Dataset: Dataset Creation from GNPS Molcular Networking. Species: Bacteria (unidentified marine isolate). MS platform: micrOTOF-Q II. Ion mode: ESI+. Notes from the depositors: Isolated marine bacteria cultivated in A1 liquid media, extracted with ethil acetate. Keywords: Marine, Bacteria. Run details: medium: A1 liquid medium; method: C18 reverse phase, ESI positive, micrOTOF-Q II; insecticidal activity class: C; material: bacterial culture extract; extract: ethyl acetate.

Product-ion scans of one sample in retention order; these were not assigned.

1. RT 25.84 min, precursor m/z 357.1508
over 50%: 357.146 | 10 to 50%: 340.221	107.050 | up to 10%: 355.266	338.295	286.170	285.165	284.279	265.136	259.217	255.178	137.095	119.098	116.051	110.091	109.110	106.062	91.050

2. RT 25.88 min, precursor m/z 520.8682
over 50%: 485.305	299.228	288.084	270.080 | 10 to 50%: 518.467	518.357	502.361	487.355	475.295	416.128	405.129	373.178	357.151	344.098	300.228	289.077	285.703	111.043

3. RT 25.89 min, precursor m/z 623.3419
over 50%: 621.447	620.490	615.435	604.403	481.402	409.316	309.283	301.129 | 10 to 50%: 606.487	603.404	528.931	510.428	469.192	398.253	396.323	342.133	149.134	125.091

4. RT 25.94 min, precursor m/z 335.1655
over 50%: 333.233	319.319	318.217	305.185	301.195	290.127	283.178	279.294	265.171	253.142	135.114	133.101	128.059	121.112	117.076	110.090	101.004	92.061

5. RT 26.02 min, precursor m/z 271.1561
over 50%: 269.233	256.129	107.044	105.068 | 10 to 50%: 163.183	116.054

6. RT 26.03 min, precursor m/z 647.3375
over 50%: 335.164 | 10 to 50%: 575.383	574.378	377.198	376.182	353.170	336.166 | up to 10%: 645.470	631.424	627.352	367.203	355.168	337.177	331.219	327.187	299.731	130.039	103.034

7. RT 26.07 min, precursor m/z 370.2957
over 50%: 368.422	121.067 | 10 to 50%: 328.081	327.079	291.230	165.092	139.080	133.085	103.050	93.067	91.054 | up to 10%: 324.318	227.130	127.157	122.072	107.066	105.067	89.056

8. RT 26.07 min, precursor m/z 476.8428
over 50%: 443.275 | 10 to 50%: 475.298	474.432	459.285	457.331	444.272	423.317	405.312	403.196	390.336	340.159	310.116	256.166	119.074	109.105	107.082	105.068	99.081

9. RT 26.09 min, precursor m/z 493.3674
over 50%: 493.366	475.353 | 10 to 50%: 476.349	357.144 | up to 10%: 491.299	490.404	477.320	454.193	453.310	446.148	431.321	430.023	359.163	358.172	130.084	119.084	112.097	105.072

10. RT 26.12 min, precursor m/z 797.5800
over 50%: 797.579 | 10 to 50%: 780.556	779.584	523.463	411.351	155.088 | up to 10%: 581.433	540.403	524.487	513.292	499.352	413.339	412.358	386.236	375.257	357.157	273.142	115.081

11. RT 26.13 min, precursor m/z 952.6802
over 50%: 819.580	357.139 | 10 to 50%: 676.793	624.271	585.367	573.485	523.182	464.189	393.307	371.305	367.223	352.134	331.222	323.283	292.056	118.091	111.125	99.037

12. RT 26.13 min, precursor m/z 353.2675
over 50%: 338.194	334.255	313.191	274.258	264.107	168.137	121.068	109.103	107.077	103.053	91.050 | 10 to 50%: 319.261	314.176	265.183	263.075	177.003	151.063	148.071

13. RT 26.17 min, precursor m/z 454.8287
over 50%: 315.179 | 10 to 50%: 453.325	441.320	438.418	291.238	133.082 | up to 10%: 439.419	439.295	437.319	367.175	316.180	279.278	135.114	119.083	107.083	107.038	105.066	103.052

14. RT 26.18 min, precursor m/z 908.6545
over 50%: 491.415	357.140 | 10 to 50%: 893.635	892.611	695.419	539.007	529.288	496.433	459.144	423.309	418.133	399.267	308.206	306.243	280.070	277.108	141.057	133.101

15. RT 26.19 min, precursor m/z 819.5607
over 50%: 819.555 | 10 to 50%: 806.200	803.605	681.406	635.395	535.275	478.251	477.244	431.817	378.226	375.273	355.234	329.217	299.296	270.146	263.157 | up to 10%: 552.513	333.192

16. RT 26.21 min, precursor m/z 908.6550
over 50%: 894.631	893.676	806.501	797.521	585.386	456.237	441.281	431.193	376.149	272.053	262.311 | 10 to 50%: 775.565	692.639	645.457	447.212	426.306	353.234	287.118

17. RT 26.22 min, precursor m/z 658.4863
over 50%: 658.489	473.260 | 10 to 50%: 642.469	641.468	474.269	335.156	330.205	103.036 | up to 10%: 638.426	482.371	459.272	455.256	353.203	347.160	331.208	309.194	133.082	105.061

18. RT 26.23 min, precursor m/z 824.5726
over 50%: 824.573 | 10 to 50%: 809.564	808.558	807.533	585.455	513.300	487.303	376.201	291.192	109.140 | up to 10%: 741.436	691.353	667.523	514.334	498.849	353.085	333.189	316.286

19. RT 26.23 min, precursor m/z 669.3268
over 50%: 357.149 | 10 to 50%: 321.238 | up to 10%: 667.400	655.460	654.445	635.413	618.398	525.471	496.455	495.417	423.320	398.170	394.263	375.246	360.154	359.187	358.152	339.181

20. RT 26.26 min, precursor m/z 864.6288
over 50%: 851.555	849.613	848.589	804.552	433.330	301.277 | 10 to 50%: 740.782	719.265	559.315	510.347	497.085	439.256	358.136	327.281	305.265	305.147	303.080	106.072

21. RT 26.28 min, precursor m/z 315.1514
over 50%: 313.207	279.265	263.234	115.046	107.083 | 10 to 50%: 313.380	299.241	297.227	296.172	283.167	161.099	140.837	116.050	111.113	105.064	105.024	97.069	95.087

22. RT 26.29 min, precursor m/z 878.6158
over 50%: 357.144 | 10 to 50%: 844.552	815.471	747.451	715.642	644.450	571.240	504.277	501.336	438.132	428.140	389.236	375.191	358.161	349.195	333.112	314.275	295.237

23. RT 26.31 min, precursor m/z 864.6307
over 50%: 864.642	849.593	848.603 | 10 to 50%: 851.534	850.638	743.460	651.644	605.382	537.815	530.322	510.923	503.301	497.393	412.334	357.147	353.200	295.215	134.086

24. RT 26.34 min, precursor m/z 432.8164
over 50%: 431.254	307.228	141.115	91.051 | 10 to 50%: 430.294	414.329	396.272	393.359	351.099	310.226	308.224	305.004	302.173	269.222	119.083	113.101	112.079	109.105

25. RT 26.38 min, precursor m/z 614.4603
over 50%: 614.458	429.234 | 10 to 50%: 598.453	597.456	596.426	595.440	430.242	415.251	361.230	301.135	105.072	103.035 | up to 10%: 612.502	585.468	405.144	383.230	353.225	309.197

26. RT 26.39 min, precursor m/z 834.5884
over 50%: 834.588 | 10 to 50%: 818.583	371.151	357.141	310.183	262.177	103.032	95.073 | up to 10%: 732.304	599.459	528.363	480.229	412.134	345.372	340.333	325.001	285.239	232.956

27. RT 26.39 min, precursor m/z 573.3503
over 50%: 105.068 | 10 to 50%: 571.478	571.390	557.425	554.423	553.427	538.495	525.389	386.212	385.213	371.236	361.245	324.271	315.294	315.160	109.098	106.069	103.034

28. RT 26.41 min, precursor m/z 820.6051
over 50%: 820.599 | 10 to 50%: 804.576	803.572 | up to 10%: 807.545	806.569	805.576	636.379	635.384	495.384	441.297	423.293	389.313	370.783	354.220	309.187	301.282	269.187	133.083

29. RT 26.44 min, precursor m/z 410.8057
over 50%: 409.296	396.130	390.140	372.260	366.386	364.251	359.292	350.172	331.253	321.196	305.220	282.190	278.136	271.153	261.227	169.109	109.097	107.069

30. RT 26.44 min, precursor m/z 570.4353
over 50%: 553.421	385.202	105.070 | 10 to 50%: 568.459	555.417	554.427	552.408	408.313	386.209	373.231	371.238	367.197	359.145	358.156	357.148	314.164	133.092	103.039

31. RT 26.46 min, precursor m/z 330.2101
over 50%: 270.191	269.192	143.088	115.052	107.095	91.049 | 10 to 50%: 326.914	311.325	295.307	287.146	279.241	187.105	147.078	145.074	121.922	109.094	105.069	95.082

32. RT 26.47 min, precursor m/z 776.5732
over 50%: 776.569 | 10 to 50%: 760.541	759.543 | up to 10%: 763.527	762.523	761.552	592.373	591.362	529.324	506.358	466.331	465.336	397.234	357.146	353.212	350.249	262.197	133.090

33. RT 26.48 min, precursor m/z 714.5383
over 50%: 714.530 | 10 to 50%: 712.430	699.492	697.494	695.413	576.503	575.501	332.246 | up to 10%: 698.481	696.423	616.462	369.221	358.141	357.145	331.238	325.195	273.203	157.117

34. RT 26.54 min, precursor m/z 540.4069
over 50%: 524.392	384.307	273.145 | 10 to 50%: 538.504	525.403	523.389	520.327	511.362	493.347	483.363	398.327	341.182	315.285	272.157	110.054	109.067	105.064	103.039

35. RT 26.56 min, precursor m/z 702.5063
over 50%: 702.504 | 10 to 50%: 685.479	103.036 | up to 10%: 700.475	687.522	686.489	683.507	639.462	564.498	563.503	518.298	517.294	406.337	373.124	323.165	315.272	301.274	104.042

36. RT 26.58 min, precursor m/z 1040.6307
over 50%: 1040.636 | 10 to 50%: 729.427	329.191	105.069 | up to 10%: 1023.604	717.410	715.252	714.260	647.057	594.438	555.611	478.472	359.169	327.165	316.106	286.120	133.096	106.069

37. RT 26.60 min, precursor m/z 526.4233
over 50%: 511.379	509.398	273.146 | 10 to 50%: 524.533	524.364	512.379	510.397	508.337	501.386	493.359	384.309	383.318	327.198	310.316	255.130	133.082 | up to 10%: 291.147	271.257

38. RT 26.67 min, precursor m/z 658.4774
over 50%: 658.475 | 10 to 50%: 642.451	641.455	103.037 | up to 10%: 656.545	643.451	474.258	473.253	429.243	411.225	367.194	341.192	330.206	323.171	302.275	301.271	283.161	279.141

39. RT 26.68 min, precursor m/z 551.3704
over 50%: 551.365 | up to 10%: 549.488	549.335	548.503	537.375	513.379	434.913	385.254	357.144	298.338	292.296	288.097	166.957	117.053	116.044	105.074	93.067	92.052

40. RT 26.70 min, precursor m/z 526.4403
over 50%: 511.372	509.401 | 10 to 50%: 512.372	510.404	501.390	384.308	383.326	327.201	291.153	273.143 | up to 10%: 524.541	493.373	401.342	315.284	313.277	154.088	133.091	110.056

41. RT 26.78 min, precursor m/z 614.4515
over 50%: 614.447 | 10 to 50%: 598.435	597.429	429.231	301.273	103.038 | up to 10%: 599.429	551.421	539.408	430.245	415.258	385.224	383.227	367.202	362.138	323.166	297.176	279.150

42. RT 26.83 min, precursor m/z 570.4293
over 50%: 570.429	553.414 | 10 to 50%: 555.421	554.413	385.207	371.230	357.152	339.198	315.289	301.275	103.037 | up to 10%: 568.582	507.378	495.403	302.269	297.181	295.175	111.109

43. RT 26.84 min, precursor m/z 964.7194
over 50%: 964.713	655.396	357.149 | 10 to 50%: 948.665	695.552	653.350	467.291	424.310	398.193	388.217	369.431	368.412	358.163	321.222	310.215	297.272	117.087	115.074

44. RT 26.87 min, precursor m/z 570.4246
over 50%: 570.428	553.407	103.037 | 10 to 50%: 554.404	507.384	385.206	371.224	339.199	301.270 | up to 10%: 555.397	451.366	386.208	367.199	357.152	341.203	323.167	302.280	295.179

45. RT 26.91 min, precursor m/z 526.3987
over 50%: 526.402	509.388	341.179	103.039 | 10 to 50%: 510.399	327.204	302.271	301.272	295.178	133.080 | up to 10%: 524.544	511.394	465.373	463.360	315.285	296.170	283.174	105.061

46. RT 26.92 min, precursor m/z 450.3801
over 50%: 145.126 | 10 to 50%: 448.402	448.233	435.340	433.278	431.248	413.280	305.115	297.259	282.284	279.157	277.220	273.201	159.117	136.075	126.066	109.096	97.060

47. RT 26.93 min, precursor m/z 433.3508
over 50%: 414.322 | 10 to 50%: 415.325	399.255 | up to 10%: 431.475	431.357	418.303	416.330	414.943	414.829	404.190	397.271	393.275	344.316	310.210	309.186	289.175	135.116	95.077

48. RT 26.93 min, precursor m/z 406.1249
over 50%: 406.125 | 10 to 50%: 340.134	294.124	293.115 | up to 10%: 404.235	341.137	323.113	322.120	320.099	295.130	292.112	278.106	277.107	270.144	265.090	261.096	131.024	91.046

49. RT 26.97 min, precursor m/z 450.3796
over 50%: 145.122 | 10 to 50%: 446.147	435.322	434.360	433.983	432.318	428.135	415.422	410.284	392.222	336.259	331.223	297.336	285.208	269.225	131.095	105.062	100.077

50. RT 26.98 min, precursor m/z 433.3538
over 50%: 414.323 | 10 to 50%: 416.331	415.319	400.260	399.278	397.356	377.387	359.372	357.107	305.272	297.267	296.167	136.084	123.104	106.083	106.035	95.082	93.066

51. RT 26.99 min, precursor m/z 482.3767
over 50%: 465.363	103.039 | 10 to 50%: 480.501	466.367	419.326	301.278	297.152	283.174	133.083 | up to 10%: 482.371	467.379	451.138	423.155	407.324	315.290	302.276	271.256	257.254

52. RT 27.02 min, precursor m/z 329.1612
over 50%: 327.222	293.241 | 10 to 50%: 326.242	313.198	311.225	293.107	283.176	277.202	273.078	266.277	262.119	129.011	109.100	107.086	105.061	98.982 | up to 10%: 307.093	294.780

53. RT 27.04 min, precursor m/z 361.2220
over 50%: 359.140	253.079	123.118 | 10 to 50%: 359.284	331.175	325.153	321.245	315.251	305.184	285.213	284.112	273.231	185.095	129.025	125.096	119.086	105.040	97.063

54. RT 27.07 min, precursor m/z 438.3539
over 50%: 421.348 | 10 to 50%: 422.354	357.151	133.089	103.065 | up to 10%: 423.360	421.073	358.138	301.259	287.342	287.248	253.123	144.094	133.002	121.090	117.087	105.105	92.052

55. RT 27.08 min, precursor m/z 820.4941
over 50%: 820.491	403.223	329.154	105.068 | 10 to 50%: 804.484	803.475	700.409	699.402	596.336	533.404	423.311	421.263	404.242	361.229	357.161	291.084	259.160	106.075

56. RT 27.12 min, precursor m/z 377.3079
over 50%: 375.349	375.263	319.156	313.172	299.190	125.093	103.032 | 10 to 50%: 375.125	363.294	358.270	343.238	340.286	336.139	310.955	286.134	270.249	129.013	107.100

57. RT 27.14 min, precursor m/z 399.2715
over 50%: 399.276 | 10 to 50%: 357.147 | up to 10%: 385.114	383.148	380.361	366.299	359.135	358.921	358.165	345.344	327.067	315.993	295.218	271.149	263.153	139.020	98.090	91.046

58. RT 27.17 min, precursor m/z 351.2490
over 50%: 351.247 | up to 10%: 349.259	349.101	335.286	333.299	329.320	323.220	319.995	317.235	314.272	303.227	279.120	262.136	112.081	110.100	105.062	103.070	91.052

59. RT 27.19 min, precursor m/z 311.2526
over 50%: 295.254	293.247	109.102	107.080 | 10 to 50%: 309.225	296.166	291.249	282.148	275.334	275.226	266.202	258.236	257.251	154.066	131.076	128.057	112.122	91.048

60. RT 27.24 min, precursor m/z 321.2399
over 50%: 311.260	306.260	305.239	304.211	287.241	267.109	131.080	107.084	96.057 | 10 to 50%: 307.005	290.230	290.120	276.176	263.214	256.811	249.182	109.068

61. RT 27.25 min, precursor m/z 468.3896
over 50%: 451.360 | 10 to 50%: 452.365	407.328	301.270	283.176	133.084 | up to 10%: 466.413	453.371	449.381	363.308	345.303	302.280	285.182	284.174	117.084	89.056

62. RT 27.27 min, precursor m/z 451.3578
over 50%: 449.339	446.147	435.302	417.328	398.316	397.308	396.426	363.070	317.147	291.182	144.092	121.088	91.052 | 10 to 50%: 286.245	284.338	260.243	106.035	105.037

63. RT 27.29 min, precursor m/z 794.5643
over 50%: 794.554 | 10 to 50%: 778.529	777.529	702.485	606.552	605.550 | up to 10%: 779.516	701.490	684.473	481.319	351.241	328.751	300.233	291.228	287.231	273.232	121.065	117.049

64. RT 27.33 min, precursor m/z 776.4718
over 50%: 776.467	105.070 | 10 to 50%: 760.436	759.455	743.434	657.386	656.387	655.384	608.420	605.554	552.326	551.319	475.321	463.263	372.767	359.203	330.173	145.096

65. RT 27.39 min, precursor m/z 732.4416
over 50%: 715.412	612.356	611.357	507.293	105.068 | 10 to 50%: 716.422	591.522	590.509	589.518	130.041	106.066 | up to 10%: 717.446	509.303	508.284	357.156	335.207	327.166	133.089

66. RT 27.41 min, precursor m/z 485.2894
over 50%: 283.171	133.102	105.068	91.049 | 10 to 50%: 483.519	482.519	467.382	466.385	465.366	448.456	439.293	412.185	357.149	338.340	134.102	125.092	104.059	103.047

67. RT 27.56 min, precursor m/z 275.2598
over 50%: 128.072	111.120	108.063	107.070 | 10 to 50%: 273.136	272.967	118.067	115.063	106.075

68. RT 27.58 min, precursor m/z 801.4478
over 50%: 785.410	784.418 | 10 to 50%: 786.410	605.332	524.459	491.319	367.186	297.236	134.095 | up to 10%: 623.344	490.289	357.145	352.189	329.191	298.206	274.104	263.187	262.145

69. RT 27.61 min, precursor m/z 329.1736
over 50%: 329.177 | 10 to 50%: 311.254	97.104	95.084 | up to 10%: 313.269	312.240	299.310	296.889	294.254	283.141	273.162	269.276	265.250	259.084	119.081	107.074	104.050	91.046

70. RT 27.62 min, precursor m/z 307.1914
over 50%: 149.024	121.031 | 10 to 50%: 93.031 | up to 10%: 289.216	288.194	287.236	273.890	273.227	263.846	163.044	151.040	150.020	144.069	123.024	122.026	107.088	100.961	54.047

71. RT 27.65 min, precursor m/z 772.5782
over 50%: 772.569 | 10 to 50%: 755.530	457.068 | up to 10%: 757.518	756.556	743.525	609.187	589.491	509.317	488.787	463.321	439.273	381.332	380.296	379.792	360.425	339.246	291.217

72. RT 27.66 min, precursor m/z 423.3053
over 50%: 423.307 | up to 10%: 421.444	421.304	407.349	404.298	393.285	383.220	373.294	369.304	368.237	365.187	336.170	333.270	292.079	285.125	181.079	115.090	103.046

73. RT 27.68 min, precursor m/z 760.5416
over 50%: 760.544 | 10 to 50%: 561.312	103.037 | up to 10%: 758.512	757.531	589.476	562.302	431.074	423.298	412.359	389.244	357.162	353.219	341.337	338.808	300.059	133.085	121.052

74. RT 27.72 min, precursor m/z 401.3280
over 50%: 399.313	295.224	277.214 | 10 to 50%: 366.308	365.309	296.241	278.225	113.096 | up to 10%: 367.303	358.144	349.290	347.289	329.254	119.079	111.013	109.096	105.065	96.083
